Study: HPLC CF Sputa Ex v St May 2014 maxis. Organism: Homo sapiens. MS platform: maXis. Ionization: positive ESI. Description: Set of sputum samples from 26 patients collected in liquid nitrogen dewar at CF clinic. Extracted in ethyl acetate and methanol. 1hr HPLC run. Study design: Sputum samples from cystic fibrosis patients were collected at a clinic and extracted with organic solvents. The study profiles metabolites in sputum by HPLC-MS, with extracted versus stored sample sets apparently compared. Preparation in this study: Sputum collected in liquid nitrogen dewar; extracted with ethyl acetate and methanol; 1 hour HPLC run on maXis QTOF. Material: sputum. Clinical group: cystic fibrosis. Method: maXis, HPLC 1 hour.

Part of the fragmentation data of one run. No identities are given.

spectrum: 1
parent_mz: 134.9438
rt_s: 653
mzs: [116.9295, 117.9311, 125.8790]
intensities: [100, 32, 31]

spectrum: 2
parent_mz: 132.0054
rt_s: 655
mzs: [116.9343, 56.2929, 117.9366, 118.9320, 56.8163, 70.6479, 46.2105]
intensities: [100, 40, 22, 21, 12, 10, 5]

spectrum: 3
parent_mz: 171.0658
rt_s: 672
mzs: [138.9517, 156.9614, 120.9414, 96.0679, 111.9846, 130.0647, 129.8856, 60.9741, 152.0632, 129.0688, 152.9619, 134.9467, 139.9492, 116.9293]
intensities: [100, 78, 30, 22, 22, 22, 21, 19, 19, 19, 18, 17, 17, 16]

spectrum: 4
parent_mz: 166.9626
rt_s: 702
mzs: [120.0812, 154.9596, 116.9332, 130.0076, 138.9638, 125.9850, 121.0811, 131.0518, 127.9418, 120.1060, 137.9522, 138.1321, 145.0114, 148.0105]
intensities: [100, 23, 21, 21, 20, 18, 17, 17, 15, 13, 13, 12, 12, 12]

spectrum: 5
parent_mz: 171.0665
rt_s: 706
mzs: [156.9629, 138.9523, 116.9327, 121.0777, 120.9413, 121.0580, 157.9621, 139.9551, 91.0978, 147.0156, 152.9178, 134.1188, 120.9246, 134.9745]
intensities: [100, 85, 33, 30, 30, 28, 21, 21, 16, 16, 16, 16, 14, 14]

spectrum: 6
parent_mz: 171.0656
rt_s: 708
mzs: [138.9536, 156.9634, 83.9303, 106.8723, 148.9410, 118.9213, 120.9411, 134.9433, 116.9324, 135.9396, 136.9500, 76.0923, 149.9449, 157.9676]
intensities: [100, 54, 31, 30, 27, 25, 25, 21, 20, 20, 20, 19, 19, 19]

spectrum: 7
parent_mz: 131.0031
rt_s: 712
mzs: [116.9280, 117.9367, 79.8423, 127.2162, 63.2241, 121.0972, 46.5409]
intensities: [100, 54, 38, 28, 18, 17, 5]

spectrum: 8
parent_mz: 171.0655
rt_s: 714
mzs: [138.9521, 156.9611, 120.9520, 120.9428, 48.0177, 136.9522, 134.9375, 148.9458, 121.0864, 97.9343, 118.9234, 108.0761, 116.9346, 139.9469]
intensities: [100, 77, 49, 41, 32, 32, 28, 27, 26, 24, 22, 19, 17, 15]

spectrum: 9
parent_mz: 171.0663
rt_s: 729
mzs: [138.9510, 156.9632, 116.9325, 120.9515, 139.9492, 136.9349, 157.8950, 148.9555, 157.9675, 157.0068, 115.0629, 117.0508, 151.0474, 167.9237]
intensities: [100, 55, 41, 34, 29, 21, 21, 21, 18, 17, 16, 15, 13, 13]

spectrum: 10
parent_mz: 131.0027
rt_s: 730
mzs: [116.9314, 118.9257]
intensities: [100, 29]

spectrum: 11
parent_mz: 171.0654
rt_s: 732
mzs: [156.9646, 138.9526, 134.9420, 116.9324, 148.0177, 120.9397, 139.9609, 168.0676, 117.9495, 157.1836, 147.0926]
intensities: [100, 79, 48, 44, 43, 37, 35, 35, 28, 24, 15]

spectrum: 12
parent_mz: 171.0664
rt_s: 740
mzs: [138.9528, 156.9614, 120.9420, 116.9328, 138.9818, 158.9236, 120.9092, 120.9857, 148.9506, 134.9583, 139.9610, 134.9398, 134.9074, 46.0404]
intensities: [100, 100, 56, 51, 51, 42, 39, 35, 34, 32, 32, 31, 30, 27]

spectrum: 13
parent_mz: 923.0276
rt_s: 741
mzs: [789.9926, 677.9739, 433.9467, 545.9627, 348.9744, 250.9003, 319.9301, 454.0364, 164.9531, 223.9493, 340.9249, 453.9601, 247.9390, 565.9646]
intensities: [100, 41, 35, 30, 30, 28, 28, 27, 26, 25, 25, 25, 24, 23]

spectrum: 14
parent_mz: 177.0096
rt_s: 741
mzs: [156.9619, 174.9722, 138.9563, 122.9497, 140.9600, 158.9660, 157.9636, 131.0026, 136.9289, 134.0197, 116.9311, 159.9694, 112.9948, 117.0099]
intensities: [100, 43, 40, 26, 25, 23, 18, 18, 12, 12, 12, 12, 11, 11]

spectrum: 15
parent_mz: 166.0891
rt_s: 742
mzs: [120.0822, 118.9429, 146.9482, 105.8837, 163.9620, 145.9542, 119.9338, 151.0425, 121.0835, 112.0078, 78.0667, 134.9606, 135.0116, 70.9943]
intensities: [100, 17, 11, 10, 10, 9, 8, 8, 7, 7, 7, 7, 7, 7]

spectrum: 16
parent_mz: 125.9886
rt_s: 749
mzs: [116.9315, 102.9799, 124.0463, 123.0811, 116.9990]
intensities: [100, 35, 28, 21, 5]

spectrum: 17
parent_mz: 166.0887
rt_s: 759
mzs: [120.0814, 116.9291, 133.0111, 127.9408, 133.0547, 134.9424, 119.0709, 114.0860, 92.0568, 53.9326, 118.0641]
intensities: [100, 21, 17, 16, 15, 14, 13, 13, 12, 11, 9]

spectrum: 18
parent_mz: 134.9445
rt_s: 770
mzs: [116.9293, 69.1004, 134.9435, 110.0341, 116.9497, 119.0340, 118.9363, 58.0535, 118.9212]
intensities: [100, 46, 43, 42, 42, 40, 37, 36, 32]

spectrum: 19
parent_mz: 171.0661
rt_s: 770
mzs: [138.9516, 156.9644, 121.0829, 116.9733, 120.0876, 132.0046, 116.9475, 139.9562, 97.0077, 54.0787, 146.0166, 130.0082, 135.9487, 55.9280]
intensities: [100, 83, 65, 40, 35, 26, 24, 24, 21, 21, 19, 18, 18, 18]

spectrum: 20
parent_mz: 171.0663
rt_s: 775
mzs: [138.9520, 156.9626, 116.9416, 165.0704, 163.9584, 64.0362, 134.9416, 120.9418, 121.9476, 127.9371, 127.0480, 120.9602, 115.0546, 122.9444]
intensities: [100, 60, 29, 24, 21, 19, 19, 18, 16, 16, 16, 14, 13, 13]

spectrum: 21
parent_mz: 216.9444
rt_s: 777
mzs: [131.0078, 176.9273, 138.9621, 144.0744, 191.9474, 146.9961, 132.0496, 187.1241, 196.9337, 178.0142, 202.9521, 124.0338, 150.9691, 177.0064]
intensities: [100, 89, 67, 49, 48, 47, 46, 46, 44, 43, 43, 42, 42, 41]

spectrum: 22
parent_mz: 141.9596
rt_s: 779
mzs: [134.9444, 109.4945, 116.9238, 46.4298]
intensities: [100, 33, 28, 3]

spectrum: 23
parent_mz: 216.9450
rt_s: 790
mzs: [131.0027, 136.9194, 176.9362, 158.9837, 186.9330, 197.9916, 192.9626, 184.1115, 125.0746, 196.9299, 155.9397, 178.0037, 195.9628, 138.9653]
intensities: [100, 85, 64, 63, 58, 57, 50, 47, 46, 46, 45, 44, 42, 41]

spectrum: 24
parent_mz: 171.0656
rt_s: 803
mzs: [156.9623, 121.0860, 138.9572, 132.0039, 134.9447, 130.0072, 133.9782, 136.0460, 92.0148, 150.0202, 141.1088, 136.9288, 155.0668, 167.0075]
intensities: [100, 52, 45, 30, 28, 17, 17, 17, 16, 16, 16, 14, 14, 14]

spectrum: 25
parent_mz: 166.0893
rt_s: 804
mzs: [120.0825, 134.9443, 116.9335, 156.9867, 145.9589, 154.9504, 114.9562, 118.9381, 60.0167, 140.9317, 111.0397, 117.0550, 121.0844, 118.0618]
intensities: [100, 22, 20, 18, 16, 15, 15, 15, 14, 13, 13, 12, 12, 12]

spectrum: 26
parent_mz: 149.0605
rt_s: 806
mzs: [116.9308, 146.0595, 136.9425, 118.0724, 134.9400, 134.9648, 121.0401, 138.9626]
intensities: [100, 83, 70, 57, 47, 47, 42, 42]

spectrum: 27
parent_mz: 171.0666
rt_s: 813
mzs: [156.9634, 134.9438, 138.9571, 121.0850, 116.9285, 132.0042, 151.0546, 143.9480, 141.9464, 136.9265, 136.9498, 146.9479, 134.9905, 110.0091]
intensities: [100, 51, 37, 36, 26, 25, 19, 18, 17, 17, 16, 16, 15, 14]

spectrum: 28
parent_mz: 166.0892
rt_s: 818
mzs: [120.0803, 118.0655, 116.9370, 138.9559, 133.0202, 128.9378, 163.9688, 120.1102, 121.0867, 60.9259, 154.9109, 119.0687, 122.9665, 128.8949]
intensities: [100, 57, 45, 42, 41, 37, 32, 31, 31, 30, 30, 29, 29, 28]

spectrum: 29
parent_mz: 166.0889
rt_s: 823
mzs: [120.0811, 121.0862, 119.0725, 134.9420, 127.9462, 120.1102, 91.0882, 118.0575, 122.0839, 116.9285, 130.0692]
intensities: [100, 34, 32, 28, 18, 17, 17, 13, 13, 13, 10]

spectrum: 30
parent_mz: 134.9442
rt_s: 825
mzs: [116.9317, 117.9380, 134.9446, 99.0470]
intensities: [100, 42, 36, 25]

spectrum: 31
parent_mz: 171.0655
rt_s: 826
mzs: [138.9516, 120.9389, 156.9585, 127.9461, 136.9426, 116.9299, 145.9516, 163.9660, 158.9768, 134.9350, 156.9816, 151.9576, 120.9528, 121.0883]
intensities: [100, 30, 30, 18, 17, 15, 14, 14, 14, 13, 13, 12, 12, 12]

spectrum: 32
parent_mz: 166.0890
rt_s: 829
mzs: [120.0815, 119.0708, 118.0713, 114.0285, 154.9529, 134.9420, 121.0862, 112.9757, 118.8561, 161.0486, 94.8787, 132.8963, 115.9604]
intensities: [100, 54, 44, 31, 27, 26, 25, 24, 24, 22, 21, 21, 16]

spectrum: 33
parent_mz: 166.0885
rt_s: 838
mzs: [120.0805, 116.9354, 121.9348, 124.0739, 120.1083, 119.0732, 140.9840, 121.0852, 109.0874, 118.0687, 138.9398, 129.1458, 130.1035]
intensities: [100, 44, 28, 27, 25, 21, 21, 19, 18, 18, 17, 9, 8]

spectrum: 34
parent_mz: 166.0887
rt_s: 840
mzs: [120.0808, 134.9433, 53.0600, 145.9544, 118.9344, 161.9132, 66.8822, 118.0661, 93.0575, 136.0765, 163.9665, 116.9327, 121.0830, 137.0684]
intensities: [100, 31, 20, 19, 19, 18, 18, 17, 16, 14, 14, 14, 13, 13]

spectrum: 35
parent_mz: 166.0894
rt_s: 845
mzs: [120.0822, 118.0652, 116.9350, 121.0780, 134.9476, 130.0058, 121.1170, 138.9466, 103.0628, 120.9573, 158.9486, 135.9464, 117.0486, 136.9405]
intensities: [100, 46, 30, 25, 22, 17, 15, 15, 15, 13, 13, 13, 12, 12]

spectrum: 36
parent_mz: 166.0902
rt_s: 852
mzs: [120.0824, 116.9322, 121.0837, 120.9419, 144.9850, 119.0806, 159.9227, 119.1468, 152.9570, 156.9394, 118.9342, 109.1391, 121.0994, 61.0377]
intensities: [100, 37, 26, 20, 17, 16, 16, 14, 14, 13, 11, 8, 5, 3]

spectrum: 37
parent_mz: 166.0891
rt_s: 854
mzs: [120.0809, 121.0870, 145.9568, 116.9356, 118.0737, 51.9577, 122.1017, 134.9608, 134.9400, 64.9963, 122.8764]
intensities: [100, 25, 17, 14, 13, 13, 11, 11, 9, 8, 7]

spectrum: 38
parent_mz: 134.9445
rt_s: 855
mzs: [116.9324, 134.9426, 131.0020]
intensities: [100, 36, 27]

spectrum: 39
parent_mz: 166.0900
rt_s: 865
mzs: [120.0817, 121.0833, 86.8628, 119.0798, 116.9323, 134.9468, 114.9244, 122.9865, 136.9196, 118.0663, 154.9580, 102.9740, 122.0642]
intensities: [100, 34, 23, 22, 20, 20, 19, 18, 17, 17, 9, 8, 5]

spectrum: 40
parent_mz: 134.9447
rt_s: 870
mzs: [116.9341, 134.9427, 92.8848, 85.0855]
intensities: [100, 97, 64, 5]

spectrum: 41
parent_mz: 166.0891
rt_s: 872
mzs: [120.0822, 118.0648, 136.9474, 145.9589, 119.0901, 134.9453, 119.0703, 118.9471, 121.0832, 116.9319, 119.8858, 113.9606, 158.9134, 130.0623]
intensities: [100, 27, 20, 19, 18, 18, 16, 16, 16, 15, 14, 14, 13, 13]

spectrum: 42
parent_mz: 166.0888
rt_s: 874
mzs: [120.0815, 116.9323, 121.1003, 127.9383, 145.9491, 134.9627, 134.9396, 134.9951, 121.0843, 118.0663, 133.0018, 119.0903, 120.9528, 130.1054]
intensities: [100, 26, 20, 18, 17, 16, 15, 14, 14, 13, 13, 13, 10, 4]

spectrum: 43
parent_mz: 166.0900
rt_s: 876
mzs: [120.0802, 147.9547, 116.9313, 127.9416, 121.0834, 120.9265, 118.0686, 134.9483, 119.9663, 117.0549, 154.9478, 162.9060, 145.9540, 135.9439]
intensities: [100, 23, 22, 20, 17, 16, 15, 14, 13, 13, 13, 12, 11, 11]

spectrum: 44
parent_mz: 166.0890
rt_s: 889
mzs: [120.0833, 121.0950, 118.0653, 70.9407, 119.0844, 136.8287, 51.0670, 116.9313, 124.9967, 95.0028, 154.9133, 68.9154, 118.9341, 113.0730]
intensities: [100, 25, 24, 22, 22, 22, 21, 21, 21, 20, 15, 14, 14, 7]

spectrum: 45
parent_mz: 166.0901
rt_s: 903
mzs: [120.0805, 116.9319, 118.0662, 154.9552, 121.0785, 118.9375, 128.9695, 145.9492, 146.9670, 152.9544, 134.9413, 120.9505]
intensities: [100, 27, 21, 20, 16, 15, 15, 14, 13, 11, 10, 10]

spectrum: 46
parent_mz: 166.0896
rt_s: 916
mzs: [120.0818, 118.0664, 121.0840, 96.0894, 160.9025, 120.9530, 145.9519, 137.9640, 119.0704, 146.9770, 119.9731, 123.1188]
intensities: [100, 30, 26, 21, 17, 15, 14, 13, 12, 9, 7, 5]

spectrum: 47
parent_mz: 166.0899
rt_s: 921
mzs: [120.0787, 116.9377, 118.0642, 121.0853, 117.9454, 115.9884, 52.0337, 128.9334, 134.9422, 124.0805, 138.9326, 136.9383, 119.0688, 54.0393]
intensities: [100, 26, 20, 16, 14, 11, 10, 10, 8, 7, 7, 7, 7, 6]

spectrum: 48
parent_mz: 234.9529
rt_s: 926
mzs: [198.9296, 194.9121, 218.9373, 150.9888, 129.1046, 214.9579, 125.0814, 216.9409, 129.1164, 224.1071, 139.0006, 158.9724, 221.0842, 129.1114]
intensities: [100, 69, 68, 63, 60, 59, 58, 54, 51, 51, 50, 50, 50, 49]

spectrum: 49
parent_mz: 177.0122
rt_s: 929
mzs: [174.9717, 156.9622, 140.9622, 138.9521, 130.9982, 158.9712, 134.9404, 157.9577, 116.9288, 139.9523, 122.9503, 132.0063, 131.0529, 68.0219]
intensities: [100, 92, 88, 85, 56, 45, 41, 39, 33, 33, 28, 28, 25, 22]

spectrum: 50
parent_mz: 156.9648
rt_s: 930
mzs: [116.9324, 118.9362, 134.8656, 131.0028, 134.9400, 152.9593, 139.0190, 123.0414, 56.0693, 117.9343, 155.0840, 124.9855, 131.0824, 144.0313]
intensities: [100, 48, 42, 39, 38, 38, 38, 37, 36, 36, 36, 34, 34, 33]

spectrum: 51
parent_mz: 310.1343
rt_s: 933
mzs: [136.0747, 276.9120, 165.0543, 253.1619, 120.0808, 153.0527, 152.0568, 123.0438, 143.1266, 234.9561, 282.1602, 294.9153, 180.0866, 189.0709]
intensities: [100, 81, 73, 60, 60, 57, 56, 51, 50, 49, 44, 44, 42, 42]

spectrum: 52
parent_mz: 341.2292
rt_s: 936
mzs: [129.1036, 263.1784, 280.1655, 185.1308, 276.1670, 274.2137, 236.1742, 281.1681, 254.1809, 284.1970, 204.1343, 267.1050, 212.1393, 155.0968]
intensities: [100, 95, 73, 61, 57, 52, 51, 42, 31, 31, 30, 28, 26, 25]

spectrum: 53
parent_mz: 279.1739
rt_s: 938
mzs: [136.0633, 129.1050, 199.1085, 234.9433, 120.0812, 152.0558, 125.0701, 216.9373, 170.1140, 205.1005, 147.1151, 193.1200, 226.1205, 227.1017]
intensities: [100, 89, 49, 45, 45, 41, 38, 35, 34, 34, 32, 31, 30, 28]

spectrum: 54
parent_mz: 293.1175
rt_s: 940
mzs: [136.0748, 152.0555, 135.0288, 129.1054, 119.0525, 198.9327, 183.1254, 130.0487, 146.0566, 170.9323, 212.1005, 160.1370, 165.0556, 119.0355]
intensities: [100, 77, 61, 59, 49, 47, 46, 41, 39, 38, 37, 36, 35, 29]

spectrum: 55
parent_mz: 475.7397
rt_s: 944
mzs: [129.1018, 253.1298, 235.1236, 166.0851, 156.0782, 454.2288, 240.1385, 296.0757, 200.1414, 228.1355, 136.0598, 212.1063, 273.1556, 192.0757]
intensities: [100, 91, 48, 42, 40, 38, 37, 32, 30, 30, 30, 30, 27, 26]

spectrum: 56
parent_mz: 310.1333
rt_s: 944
mzs: [129.1042, 136.0759, 139.0900, 120.0809, 298.1130, 168.1220, 166.0573, 203.0638, 294.9204, 195.0869, 258.9063, 207.1134, 198.1790, 151.0070]
intensities: [100, 58, 52, 51, 39, 39, 38, 37, 37, 33, 33, 31, 29, 29]

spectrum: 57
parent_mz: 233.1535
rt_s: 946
mzs: [198.9279, 178.9227, 129.1055, 125.0857, 121.1301, 164.0706, 164.9275, 144.1270, 159.9654, 167.0522, 145.9421, 120.0797, 193.0067, 188.1100]
intensities: [100, 79, 45, 45, 44, 44, 42, 40, 40, 40, 39, 38, 38, 37]

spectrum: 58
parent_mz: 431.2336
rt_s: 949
mzs: [141.1029, 129.0994, 201.0853, 341.1793, 229.1230, 227.1051, 169.0939, 166.0899, 173.0903, 369.1088, 186.1279, 228.1375, 199.1077, 244.1287]
intensities: [100, 78, 75, 68, 63, 60, 57, 53, 48, 43, 42, 41, 40, 39]

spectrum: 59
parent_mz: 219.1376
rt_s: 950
mzs: [132.0526, 114.9563, 169.1033, 110.9538, 167.0667, 134.0543, 165.9839, 131.0098, 135.0715, 132.0689, 159.0489, 181.9275, 141.9605, 140.9672]
intensities: [100, 56, 54, 53, 53, 50, 50, 48, 48, 47, 47, 47, 45, 44]

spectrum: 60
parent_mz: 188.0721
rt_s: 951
mzs: [115.0544, 145.9566, 118.0814, 122.0444, 167.9958, 93.9341, 116.9304, 117.0549, 120.9525, 118.9212, 178.9098, 152.0706, 130.0602, 142.9763]
intensities: [100, 66, 57, 53, 53, 50, 49, 49, 47, 45, 45, 44, 43, 43]

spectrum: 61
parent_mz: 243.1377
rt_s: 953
mzs: [141.1045, 133.0522, 132.0793, 199.9437, 148.0743, 124.0346, 193.9527, 120.0836, 173.0354, 138.0643, 212.9238, 240.1098, 230.9210, 169.0872]
intensities: [100, 69, 65, 65, 62, 59, 49, 48, 46, 45, 43, 43, 41, 40]

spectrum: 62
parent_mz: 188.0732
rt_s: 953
mzs: [132.1023, 146.0611, 150.9138, 166.9536, 185.0248, 101.0260, 115.9433, 117.9409, 117.0854, 143.9623, 154.0583, 157.0142, 172.9675, 126.0528]
intensities: [100, 90, 59, 58, 57, 56, 56, 54, 53, 53, 53, 53, 53, 52]

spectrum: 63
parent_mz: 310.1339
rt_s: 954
mzs: [129.1040, 139.0916, 120.0806, 162.0864, 258.8980, 167.0810, 253.1706, 136.8217, 171.0662, 163.0457, 132.0887, 196.0545, 244.1338, 263.0983]
intensities: [100, 66, 47, 38, 38, 37, 37, 37, 37, 34, 34, 34, 34, 34]

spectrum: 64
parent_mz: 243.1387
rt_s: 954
mzs: [133.0513, 141.1026, 156.0836, 196.1131, 148.0753, 124.0348, 115.0906, 122.0611, 129.1094, 178.9233, 154.9405, 169.1135, 176.9254, 178.9891]
intensities: [100, 69, 63, 54, 45, 43, 37, 37, 34, 33, 32, 32, 32, 32]

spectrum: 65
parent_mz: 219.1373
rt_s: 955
mzs: [120.9596, 160.0836, 116.9324, 135.0690, 126.0170, 140.0503, 152.9766, 96.1029, 101.0539, 157.0694, 193.0232, 120.0840, 155.0544, 176.1144]
intensities: [100, 72, 62, 60, 58, 57, 53, 52, 52, 51, 51, 49, 49, 49]

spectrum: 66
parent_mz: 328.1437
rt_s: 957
mzs: [132.0817, 120.0815, 264.1236, 162.0923, 161.0680, 202.0860, 130.0662, 198.0940, 144.0803, 246.1105, 205.1045, 127.0378, 200.1081, 178.0868]
intensities: [100, 62, 51, 27, 26, 25, 22, 18, 17, 15, 11, 11, 10, 9]

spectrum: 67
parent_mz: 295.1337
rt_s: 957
mzs: [120.0818, 121.0833, 129.0996, 178.0859, 189.0084, 202.9720, 239.0346, 267.0675, 130.0329, 183.0448, 168.0112, 199.0428, 178.0616, 187.1035]
intensities: [100, 33, 31, 13, 11, 10, 10, 10, 9, 9, 9, 9, 9, 9]

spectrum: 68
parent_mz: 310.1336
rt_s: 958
mzs: [129.1018, 136.0770, 198.0868, 176.0826, 200.9911, 197.1644, 258.9007, 132.0872, 155.0496, 244.1496, 119.0397, 229.0486, 153.0694, 174.0335]
intensities: [100, 83, 58, 56, 45, 44, 41, 41, 40, 40, 39, 39, 39, 39]

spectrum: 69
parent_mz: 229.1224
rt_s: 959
mzs: [138.9622, 120.9528, 184.9667, 142.1123, 152.9620, 139.0193, 141.1137, 165.0732, 121.0871, 159.0891, 191.1193, 127.9508, 170.8844, 137.0569]
intensities: [100, 74, 61, 54, 49, 47, 47, 47, 43, 43, 43, 42, 42, 39]

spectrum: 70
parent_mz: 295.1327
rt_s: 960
mzs: [120.0812, 118.0663, 158.9286, 254.8877, 115.0139, 176.0275, 127.0947, 140.9272, 166.0378, 126.0953, 130.0580, 130.1056, 140.9885, 201.8094]
intensities: [100, 15, 15, 13, 11, 11, 11, 11, 11, 10, 10, 10, 10, 10]

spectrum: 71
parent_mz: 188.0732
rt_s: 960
mzs: [143.0741, 142.0625, 141.0688, 70.8905, 115.0564, 120.9527, 129.9378, 148.9482, 158.9788, 170.0899, 138.9654, 160.9053, 132.9859, 118.0625]
intensities: [100, 60, 55, 40, 38, 38, 37, 36, 36, 35, 35, 34, 33, 32]

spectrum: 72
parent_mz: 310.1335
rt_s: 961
mzs: [170.0270, 130.0874, 132.0877, 184.0766, 129.1035, 147.1119, 151.0131, 180.1109, 58.9753, 240.1395, 186.0532, 177.0181, 236.0894, 234.0833]
intensities: [100, 89, 85, 83, 81, 81, 70, 69, 67, 67, 66, 65, 65, 64]

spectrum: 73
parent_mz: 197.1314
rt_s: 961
mzs: [158.9700, 120.9551, 122.9501, 138.9540, 140.9572, 156.9662, 168.0628, 79.0289, 160.9630, 168.9628, 118.9797, 124.1092, 177.9771, 83.0381]
intensities: [100, 86, 82, 63, 52, 35, 27, 26, 25, 24, 23, 22, 21, 20]

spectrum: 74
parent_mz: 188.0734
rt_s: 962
mzs: [143.0749, 120.9573, 178.9254, 123.0724, 130.0624, 144.0843, 166.9665, 129.1208, 175.9721, 142.0600, 117.0551, 118.0640, 138.9522, 78.0350]
intensities: [100, 82, 75, 60, 51, 49, 47, 46, 45, 43, 42, 42, 42, 41]

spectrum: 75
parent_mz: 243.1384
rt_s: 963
mzs: [240.1034, 130.1009, 129.1060, 141.1012, 196.1130, 155.0717, 72.0486, 177.9425, 125.0335, 187.0343, 166.9715, 197.1642, 209.0794, 110.0779]
intensities: [100, 87, 83, 78, 69, 66, 61, 61, 59, 59, 58, 58, 57, 56]

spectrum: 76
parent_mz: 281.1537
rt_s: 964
mzs: [136.0757, 119.0497, 137.0793, 124.0828, 150.0275, 152.1048, 156.0364, 166.0555, 176.0827, 129.1080, 218.9503, 123.0476, 169.0437, 163.0838]
intensities: [100, 44, 37, 31, 29, 27, 27, 26, 26, 26, 25, 21, 20, 20]

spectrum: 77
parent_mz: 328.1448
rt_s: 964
mzs: [132.0811, 130.0654, 246.1155, 120.0805, 264.1234, 144.0814, 161.0685, 162.0883, 134.1004, 150.0908, 202.0859, 267.1031, 129.0695, 152.0827]
intensities: [100, 76, 66, 66, 64, 50, 37, 24, 21, 20, 19, 19, 19, 18]

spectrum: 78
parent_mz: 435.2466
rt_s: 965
mzs: [203.1030, 231.0993, 325.1846, 215.1386, 185.0910, 244.1641, 140.0700, 143.1141, 257.1280, 396.2233, 341.1837, 245.0775, 129.1023, 297.1964]
intensities: [100, 63, 49, 39, 38, 33, 30, 24, 24, 23, 23, 23, 21, 20]

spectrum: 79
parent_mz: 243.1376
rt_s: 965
mzs: [120.0775, 129.1048, 124.0095, 115.9947, 69.8778, 177.0154, 126.9495, 115.0522, 151.0228, 158.9210, 205.9145, 153.0160, 152.1455, 128.9671]
intensities: [100, 88, 76, 68, 67, 65, 60, 59, 59, 59, 58, 57, 55, 54]

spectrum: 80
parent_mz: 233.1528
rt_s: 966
mzs: [198.9298, 146.0624, 180.9177, 130.0828, 178.9174, 120.0791, 160.9058, 208.9415, 166.0632, 120.0440, 134.0013, 47.9776, 61.9765, 118.0715]
intensities: [100, 93, 58, 56, 55, 54, 52, 45, 43, 42, 42, 40, 40, 39]

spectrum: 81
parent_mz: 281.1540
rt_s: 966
mzs: [136.0759, 119.0485, 137.0790, 165.0518, 123.0432, 120.0806, 129.1007, 168.9196, 161.0386, 194.9147, 205.0736, 158.0049, 199.0590, 152.0632]
intensities: [100, 33, 17, 12, 12, 11, 10, 10, 8, 8, 8, 8, 8, 7]

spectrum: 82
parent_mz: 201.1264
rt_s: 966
mzs: [158.9714, 122.9493, 120.9543, 143.0748, 117.0564, 140.9579, 142.0628, 115.0534, 138.9602, 156.9614, 130.0795, 118.0660, 130.0619, 132.0814]
intensities: [100, 92, 87, 85, 83, 76, 70, 68, 65, 59, 55, 54, 45, 43]

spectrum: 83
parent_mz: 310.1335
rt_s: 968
mzs: [129.1018, 203.1036, 155.1227, 225.0128, 137.0754, 139.0872, 136.0985, 241.0351, 156.8896, 132.0880, 170.0626, 149.0330, 180.0682, 224.0653]
intensities: [100, 48, 43, 39, 38, 37, 36, 34, 34, 32, 31, 27, 27, 26]

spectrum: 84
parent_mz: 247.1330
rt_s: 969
mzs: [141.1047, 120.0801, 156.1012, 132.1057, 129.1024, 166.0901, 137.0483, 74.0437, 120.0534, 121.0884, 191.9417, 147.1165, 136.0389, 142.1126]
intensities: [100, 87, 69, 63, 47, 46, 40, 39, 39, 39, 39, 37, 37, 37]

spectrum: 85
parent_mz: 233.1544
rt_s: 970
mzs: [146.0597, 120.0425, 120.0807, 130.1076, 176.9190, 200.9541, 104.1148, 216.9567, 116.0706, 130.9977, 198.9226, 199.9193, 216.9317, 158.9308]
intensities: [100, 80, 73, 68, 65, 62, 60, 60, 59, 59, 59, 55, 55, 52]

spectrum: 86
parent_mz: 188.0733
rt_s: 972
mzs: [115.0537, 144.0808, 134.9452, 120.9484, 146.0549, 179.9429, 136.0807, 127.9371, 152.9593, 127.0529, 118.9427, 143.0766, 117.0614, 142.0650]
intensities: [100, 79, 42, 40, 32, 31, 31, 29, 28, 27, 26, 26, 25, 25]

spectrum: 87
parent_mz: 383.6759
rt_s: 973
mzs: [129.1029, 185.0547, 240.1344, 264.1489, 231.0580, 139.0894, 215.1374, 297.1410, 259.0719, 203.0645, 260.1991, 182.0484, 270.1071, 249.1022]
intensities: [100, 86, 71, 45, 41, 38, 37, 36, 34, 33, 33, 32, 30, 30]

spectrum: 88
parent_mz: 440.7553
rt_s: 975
mzs: [215.1384, 229.1205, 227.1036, 213.0900, 233.1493, 129.1017, 141.1048, 357.2276, 359.1601, 241.0750, 408.2641, 226.1623, 189.0836, 195.0897]
intensities: [100, 85, 82, 80, 72, 70, 60, 58, 50, 48, 48, 48, 44, 44]

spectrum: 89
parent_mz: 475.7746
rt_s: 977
mzs: [215.1392, 404.7304, 129.1046, 141.1041, 244.1312, 400.2132, 356.7103, 243.1327, 405.2381, 203.1080, 143.0833, 356.2042, 233.1241, 405.7381]
intensities: [100, 69, 51, 48, 39, 38, 38, 37, 35, 33, 33, 33, 32, 29]

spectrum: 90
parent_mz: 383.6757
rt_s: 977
mzs: [129.1029, 215.1425, 231.0664, 201.1263, 159.0765, 313.2050, 277.0760, 240.1303, 296.1281, 169.1330, 255.1035, 203.0956, 171.0729, 213.0926]
intensities: [100, 74, 34, 31, 29, 28, 28, 28, 27, 26, 26, 25, 25, 25]

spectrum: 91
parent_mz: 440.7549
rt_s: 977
mzs: [324.6757, 272.1608, 203.1080, 166.0864, 308.1699, 316.1645, 129.1021, 370.1468, 419.2396, 197.1301, 201.1239, 252.0970, 280.1812, 229.1177]
intensities: [100, 95, 92, 90, 90, 89, 87, 87, 87, 84, 81, 81, 79, 77]
